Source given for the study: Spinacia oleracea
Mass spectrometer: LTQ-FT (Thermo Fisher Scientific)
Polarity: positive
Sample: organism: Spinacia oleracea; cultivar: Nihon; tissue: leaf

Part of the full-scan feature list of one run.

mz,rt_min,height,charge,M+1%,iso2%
921.459,31.36,1.2e4,-,-,-
368.589,31.36,8.2e3,-,-,-
691.100,31.38,2.4e4,-,-,-
614.314,31.38,2.1e4,-,-,-
552.883,31.38,1.8e4,-,-,-
661.288,31.38,1.7e4,1,34,-
645.293,31.38,1.6e4,-,-,-
502.624,31.38,1.5e4,-,-,-
425.301,31.38,1.3e4,-,-,-
828.299,31.38,1.0e4,-,-,-
368.593,31.38,9.5e3,-,-,-
614.330,31.41,1.6e4,-,-,-
1240.445,31.41,1.2e4,-,-,-
502.633,31.41,1.1e4,-,-,-
425.305,31.41,9.9e3,-,-,-
378.030,31.41,8.1e3,-,-,-
691.110,31.44,1.7e4,-,-,-
308.001,31.44,1.6e4,-,-,-
789.835,31.44,1.4e4,-,-,-
309.998,31.44,1.3e4,-,-,-
1105.753,31.44,1.0e4,-,-,-
382.030,31.44,8.6e3,-,-,-
189.017,31.47,8.0e3,-,-,-
236.184,31.50,2.5e4,-,-,-
614.321,31.50,1.9e4,-,-,-
552.890,31.50,1.4e4,-,-,-
1382.173,31.50,1.2e4,-,-,-
921.468,31.50,1.1e4,-,-,-
394.930,31.50,1.1e4,-,-,-
350.117,31.53,2.8e4,-,-,-
541.282,31.53,2.1e4,-,-,-
691.120,31.56,1.7e4,-,-,-
921.482,31.56,1.1e4,-,-,-
425.310,31.56,9.9e3,-,-,-
502.628,31.62,9.4e3,-,-,-
1105.736,31.65,1.0e4,-,-,-
541.612,31.68,8.3e3,-,-,-
381.036,31.71,1.4e4,-,-,-
394.917,31.71,1.2e4,-,-,-
425.294,31.71,1.1e4,-,-,-
368.588,31.71,8.7e3,-,-,-
747.289,31.74,1.7e4,1,34,-
308.001,31.74,1.2e4,-,-,-
812.401,31.83,2.8e4,1,34,-
236.184,31.83,2.4e4,-,-,-
649.344,31.83,1.6e4,-,-,-
502.617,31.83,9.5e3,-,-,-
308.001,31.86,1.3e4,-,-,-
394.910,31.86,9.8e3,-,-,-
309.998,31.89,1.1e4,-,-,-
552.866,31.95,1.3e4,-,-,-
304.640,31.95,8.3e3,-,-,-
691.089,31.98,1.9e4,-,-,-
460.730,31.98,1.3e4,-,-,-
502.614,31.98,1.3e4,-,-,-
425.293,31.98,1.3e4,-,-,-
921.441,32.01,9.8e3,-,-,-
614.290,32.04,1.6e4,-,-,-
789.791,32.04,1.4e4,-,-,-
921.418,32.04,1.1e4,-,-,-
236.184,32.07,2.2e4,-,-,-
552.858,32.07,1.6e4,-,-,-
394.904,32.07,1.2e4,-,-,-
425.283,32.07,1.1e4,-,-,-
502.605,32.07,1.1e4,-,-,-
460.722,32.07,1.1e4,-,-,-
1382.099,32.07,9.8e3,-,-,-
541.282,32.10,3.1e4,-,-,-
691.071,32.16,1.8e4,-,-,-
614.282,32.16,1.6e4,-,-,-
1339.770,32.16,1.0e4,-,-,-
502.597,32.16,9.8e3,-,-,-
460.715,32.16,9.1e3,-,-,-
308.001,32.19,1.2e4,-,-,-
1338.098,32.19,9.4e3,3,192,-
803.260,32.22,1.8e4,1,56,-
1339.435,32.22,1.5e4,-,-,-
1382.150,32.25,1.1e4,-,-,-
425.300,32.25,1.0e4,-,-,-
1105.735,32.25,1.0e4,-,-,-
541.615,32.25,8.6e3,-,-,-
350.117,32.29,2.7e4,1,18,-
804.062,32.29,2.0e4,-,-,-
789.809,32.32,1.4e4,-,-,-
502.613,32.32,1.0e4,-,-,-
691.097,32.35,2.0e4,-,-,-
614.309,32.35,2.0e4,-,-,-
552.878,32.35,1.6e4,-,-,-
394.916,32.35,1.2e4,-,-,-
460.734,32.35,1.2e4,-,-,-
610.212,32.35,8.8e3,1,37,-
502.621,32.38,1.2e4,-,-,-
425.292,32.38,1.1e4,-,-,-
368.588,32.38,8.1e3,-,-,-
309.998,32.41,1.5e4,-,-,-
552.892,32.41,1.3e4,-,-,-
460.746,32.41,1.0e4,-,-,-
425.305,32.41,9.1e3,-,-,-
927.459,32.44,1.0e4,-,-,-
691.067,32.44,9.3e3,-,-,-
614.321,32.47,1.8e4,-,-,-
551.353,32.47,1.6e4,2,68,-
812.419,32.47,1.4e4,-,-,-
394.920,32.47,9.3e3,-,-,-
236.184,32.51,2.1e4,-,-,-
789.836,32.51,1.2e4,-,-,-
502.629,32.51,9.8e3,-,-,-
405.207,32.51,9.6e3,-,-,-
470.358,32.54,9.3e3,-,-,-
789.823,32.59,1.5e4,-,-,-
778.537,32.59,1.1e4,-,-,-
502.621,32.59,1.1e4,-,-,-
382.030,32.59,8.8e3,-,-,-
460.738,32.59,8.6e3,-,-,-
236.184,32.65,2.3e4,-,-,-
308.001,32.65,1.4e4,-,-,-
309.998,32.65,1.2e4,-,-,-
691.057,32.71,1.8e4,-,-,-
614.276,32.71,1.7e4,-,-,-
552.850,32.71,1.5e4,-,-,-
789.775,32.71,1.3e4,-,-,-
502.593,32.71,1.1e4,-,-,-
394.896,32.71,1.0e4,-,-,-
460.711,32.71,1.0e4,-,-,-
425.270,32.71,1.0e4,-,-,-
316.285,32.71,9.2e3,-,-,-
1105.672,32.71,8.8e3,-,-,-
541.282,32.91,2.1e4,-,-,-
691.097,32.91,1.7e4,-,-,-
789.822,32.91,1.5e4,-,-,-
394.918,32.91,1.2e4,-,-,-
425.295,32.91,9.6e3,-,-,-
304.640,32.97,8.4e3,-,-,-
381.036,33.00,1.4e4,-,-,-
523.360,33.00,1.2e4,-,-,-
921.430,33.03,1.2e4,-,-,-
425.284,33.03,1.1e4,-,-,-
378.030,33.03,8.1e3,-,-,-
350.117,33.06,2.6e4,-,-,-
614.296,33.06,2.0e4,-,-,-
487.291,33.06,1.8e4,-,-,-
469.280,33.06,1.5e4,-,-,-
1257.621,33.06,1.4e4,1,85,-
502.610,33.06,1.2e4,-,-,-
460.724,33.06,1.2e4,-,-,-
394.909,33.06,1.1e4,-,-,-
1105.704,33.06,1.1e4,-,-,-
1134.587,33.06,1.0e4,1,107,-
671.326,33.06,9.1e3,-,-,-
308.001,33.09,1.6e4,-,-,-
789.789,33.09,1.4e4,-,-,-
309.998,33.09,1.2e4,-,-,-
394.903,33.09,1.2e4,-,-,-
687.300,33.09,8.6e3,-,-,-
368.576,33.09,8.4e3,-,-,-
382.030,33.09,8.3e3,-,-,-
691.066,33.12,1.9e4,-,-,-
614.286,33.12,1.8e4,-,-,-
551.353,33.12,1.6e4,-,-,-
552.859,33.12,1.4e4,-,-,-
1382.084,33.12,1.1e4,-,-,-
394.896,33.12,1.0e4,-,-,-
1105.683,33.12,1.0e4,-,-,-
541.616,33.12,9.6e3,-,-,-
502.600,33.12,9.4e3,-,-,-
1141.658,33.12,9.3e3,-,-,-
921.412,33.12,8.7e3,-,-,-
188.019,33.12,8.3e3,-,-,-
691.054,33.15,1.1e4,-,-,-
309.998,33.18,1.4e4,-,-,-
691.037,33.18,1.0e4,-,-,-
1104.709,33.18,8.1e3,-,-,-
394.886,33.18,8.1e3,-,-,-
552.864,33.21,1.6e4,-,-,-
502.605,33.21,1.1e4,-,-,-
308.001,33.24,1.4e4,-,-,-
659.273,33.24,1.0e4,-,-,-
507.272,33.27,2.2e4,-,-,-
304.640,33.27,8.4e3,-,-,-
691.107,33.30,1.6e4,-,-,-
552.890,33.30,1.3e4,-,-,-
1105.744,33.30,1.0e4,-,-,-
394.924,33.30,8.9e3,-,-,-
552.873,33.33,1.4e4,-,-,-
502.615,33.40,9.5e3,-,-,-
460.737,33.40,8.2e3,-,-,-
745.274,33.43,1.0e4,-,-,-
1382.121,33.43,9.6e3,-,-,-
614.306,33.46,1.7e4,-,-,-
552.879,33.46,1.2e4,-,-,-
697.141,33.49,1.7e4,1,44,-
308.001,33.49,1.4e4,-,-,-
378.030,33.49,8.1e3,-,-,-
541.282,33.55,2.3e4,-,-,-
309.998,33.55,1.1e4,-,-,-
394.913,33.55,9.6e3,-,-,-
382.030,33.58,8.1e3,-,-,-
552.886,33.64,1.4e4,-,-,-
309.998,33.64,1.2e4,-,-,-
502.626,33.64,9.9e3,-,-,-
460.741,33.64,9.2e3,-,-,-
487.291,33.67,2.7e4,1,27,-
671.326,33.67,1.6e4,1,26,-
1257.620,33.67,1.3e4,1,78,29
324.671,33.67,1.3e4,-,-,-
687.300,33.67,1.2e4,-,-,-
1134.587,33.67,1.0e4,2,113,-
425.304,33.67,9.9e3,-,-,-
394.924,33.67,9.6e3,-,-,-
325.237,33.67,8.3e3,-,-,-
691.108,33.70,2.0e4,-,-,-
649.326,33.70,1.9e4,1,33,-
614.320,33.70,1.7e4,-,-,-
789.835,33.70,1.4e4,-,-,-
631.334,33.70,1.3e4,1,53,-
921.476,33.70,9.7e3,-,-,-
382.030,33.70,8.9e3,-,-,-
470.358,33.70,8.3e3,-,-,-
1297.682,33.70,8.3e3,-,-,-
1132.742,33.73,1.2e4,-,-,-
425.298,33.73,9.6e3,-,-,-
381.036,33.79,1.4e4,-,-,-
1382.132,33.79,1.1e4,-,-,-
651.136,33.83,1.5e4,-,-,-
552.860,33.83,9.5e3,-,-,-
1280.923,33.83,8.3e3,-,-,-
921.438,33.86,1.0e4,-,-,-
614.308,33.89,1.5e4,-,-,-
309.998,33.89,1.2e4,-,-,-
812.420,33.92,1.0e4,-,-,-
378.030,33.92,8.1e3,-,-,-
308.001,33.98,1.5e4,-,-,-
350.117,34.01,2.7e4,-,-,-
691.068,34.01,1.0e4,-,-,-
541.616,34.01,8.9e3,-,-,-
614.326,34.04,1.4e4,-,-,-
789.796,34.07,1.4e4,-,-,-
502.611,34.07,1.0e4,-,-,-
691.080,34.10,1.8e4,-,-,-
614.296,34.10,1.7e4,-,-,-
821.418,34.10,1.6e4,1,62,-
856.454,34.10,9.6e3,-,-,-
839.429,34.10,9.1e3,-,-,-
611.288,34.13,2.8e4,-,-,-
470.358,34.13,8.8e3,-,-,-
382.030,34.16,9.0e3,-,-,-
309.998,34.19,1.5e4,-,-,-
609.266,34.22,1.7e4,-,-,-
789.781,34.22,1.2e4,-,-,-
318.301,34.22,1.1e4,-,-,-
381.036,34.22,9.9e3,-,-,-
304.640,34.22,8.6e3,-,-,-
394.899,34.22,8.1e3,-,-,-
812.420,34.28,1.1e4,-,-,-
691.095,34.31,2.0e4,-,-,-
614.308,34.31,1.9e4,-,-,-
552.876,34.31,1.6e4,-,-,-
913.481,34.31,1.6e4,1,56,-
789.818,34.31,1.5e4,-,-,-
308.001,34.31,1.4e4,-,-,-
394.916,34.31,1.2e4,-,-,-
1105.722,34.31,1.1e4,-,-,-
502.617,34.31,1.0e4,-,-,-
460.732,34.31,1.0e4,-,-,-
607.266,34.31,1.0e4,-,-,-
1276.420,34.34,1.2e4,-,-,-
394.921,34.34,9.5e3,-,-,-
425.297,34.34,8.6e3,-,-,-
691.111,34.37,1.5e4,-,-,-
599.411,34.37,1.3e4,-,-,-
1021.741,34.37,1.0e4,-,-,-
1022.136,34.37,8.4e3,-,-,-
1276.673,34.40,2.8e4,2,210,-
1021.938,34.40,1.2e4,-,-,-
1021.540,34.40,8.1e3,1,70,-
552.866,34.43,1.8e4,-,-,-
448.247,34.43,1.6e4,-,-,-
394.905,34.43,1.4e4,-,-,-
502.606,34.43,1.3e4,-,-,-
460.722,34.43,1.3e4,-,-,-
781.439,34.43,1.0e4,1,50,-
368.579,34.43,1.0e4,-,-,-
691.082,34.47,1.4e4,-,-,-
691.074,34.53,2.2e4,-,-,-
552.852,34.53,1.3e4,-,-,-
551.854,34.53,9.5e3,-,-,-
552.842,34.56,1.2e4,-,-,-
1105.673,34.56,9.7e3,-,-,-
308.001,34.59,1.5e4,1,14,-
921.411,34.59,1.0e4,-,-,-
789.784,34.62,1.3e4,-,-,-
1105.690,34.65,1.0e4,-,-,-
1382.092,34.65,1.0e4,-,-,-
304.640,34.65,8.3e3,-,-,-
856.455,34.71,3.0e4,1,47,15
677.376,34.71,1.4e4,-,-,-
236.184,34.74,2.4e4,-,-,-
382.030,34.74,8.3e3,-,-,-
469.354,34.77,2.6e4,-,-,-
551.854,34.77,1.2e4,-,-,-
614.294,34.80,1.5e4,-,-,-
502.607,34.80,9.8e3,-,-,-
350.117,34.83,2.7e4,-,-,-
308.001,34.83,1.5e4,-,-,-
425.275,34.86,9.9e3,-,-,-
552.853,34.92,1.5e4,-,-,-
308.001,34.92,1.2e4,-,-,-
1237.691,34.95,2.6e4,3,280,-
552.839,34.98,1.3e4,-,-,-
541.282,35.07,2.2e4,-,-,-
789.763,35.07,1.3e4,-,-,-
309.998,35.11,1.4e4,1,25,-
394.901,35.11,1.1e4,-,-,-
1382.080,35.11,1.1e4,-,-,-
425.277,35.11,1.1e4,-,-,-
921.406,35.11,1.0e4,-,-,-
681.146,35.11,8.2e3,-,-,-
789.782,35.14,1.4e4,-,-,-
1105.678,35.14,1.1e4,-,-,-
394.894,35.17,1.1e4,-,-,-
460.706,35.17,1.0e4,-,-,-
425.269,35.17,9.7e3,-,-,-
236.184,35.20,2.4e4,-,-,-
812.421,35.23,1.2e4,-,-,-
614.298,35.23,1.1e4,-,-,-
614.289,35.26,1.5e4,-,-,-
485.288,35.29,2.1e4,1,29,-
308.001,35.29,1.7e4,-,-,-
691.078,35.29,1.7e4,-,-,-
552.861,35.29,1.4e4,-,-,-
592.334,35.32,1.2e4,-,-,-
691.050,35.35,1.7e4,-,-,-
614.268,35.35,1.6e4,-,-,-
309.998,35.35,1.3e4,-,-,-
552.838,35.35,1.3e4,-,-,-
789.768,35.35,1.2e4,-,-,-
478.293,35.35,1.0e4,1,34,-
502.586,35.35,9.5e3,-,-,-
425.263,35.35,9.2e3,-,-,-
460.701,35.35,8.7e3,-,-,-
541.282,35.38,2.3e4,-,-,-
425.270,35.41,8.2e3,-,-,-
490.294,35.47,2.5e4,-,-,-
381.036,35.47,1.3e4,-,-,-
460.717,35.47,8.8e3,-,-,-
617.421,35.50,1.8e4,1,35,-
614.281,35.50,1.7e4,-,-,-
789.782,35.50,1.4e4,-,-,-
502.595,35.50,1.1e4,-,-,-
460.712,35.50,1.0e4,-,-,-
394.898,35.50,1.0e4,-,-,-
541.617,35.53,8.7e3,3,63,-
651.360,35.56,1.1e4,1,29,-
614.308,35.56,9.5e3,-,-,-
236.184,35.59,2.5e4,-,-,-
551.353,35.59,1.7e4,-,-,-
308.001,35.59,1.6e4,-,-,-
691.082,35.62,1.8e4,-,-,-
614.297,35.62,1.7e4,-,-,-
1382.113,35.62,1.2e4,-,-,-
425.289,35.62,9.7e3,-,-,-
394.912,35.62,9.5e3,-,-,-
460.730,35.62,9.2e3,-,-,-
394.917,35.62,8.8e3,-,-,-
552.867,35.65,1.2e4,-,-,-
502.609,35.65,1.0e4,-,-,-
1105.703,35.68,9.5e3,-,-,-
502.591,35.86,1.2e4,-,-,-
381.036,35.86,1.1e4,-,-,-
470.358,35.86,9.6e3,-,-,-
439.358,35.89,1.5e4,1,34,-
897.488,35.89,1.3e4,1,48,-
425.271,35.89,9.7e3,-,-,-
460.711,35.89,8.8e3,-,-,-
914.512,35.92,1.6e4,1,51,-
552.851,35.92,1.4e4,-,-,-
308.001,35.95,1.2e4,-,-,-
394.905,35.98,1.1e4,-,-,-
394.911,36.01,8.7e3,-,-,-
691.072,36.04,2.5e4,-,-,-
789.792,36.04,2.0e4,-,-,-
502.598,36.04,1.7e4,-,-,-
425.279,36.04,1.6e4,-,-,-
1382.080,36.04,1.5e4,-,-,-
460.718,36.04,1.4e4,-,-,-
1461.431,36.04,1.3e4,1,89,-
368.574,36.04,1.1e4,-,-,-
691.060,36.08,2.1e4,-,-,-
309.998,36.08,1.7e4,-,-,-
502.591,36.08,1.4e4,-,-,-
394.895,36.08,1.4e4,-,-,-
921.405,36.08,1.3e4,-,-,-
1462.102,36.08,1.3e4,-,-,-
1105.678,36.08,1.3e4,-,-,-
1456.333,36.08,9.9e3,-,-,-
1455.660,36.08,8.9e3,1,59,-
614.276,36.11,2.2e4,-,-,-
552.849,36.11,1.8e4,-,-,-
789.778,36.11,1.7e4,-,-,-
1461.766,36.11,1.6e4,1,36,-
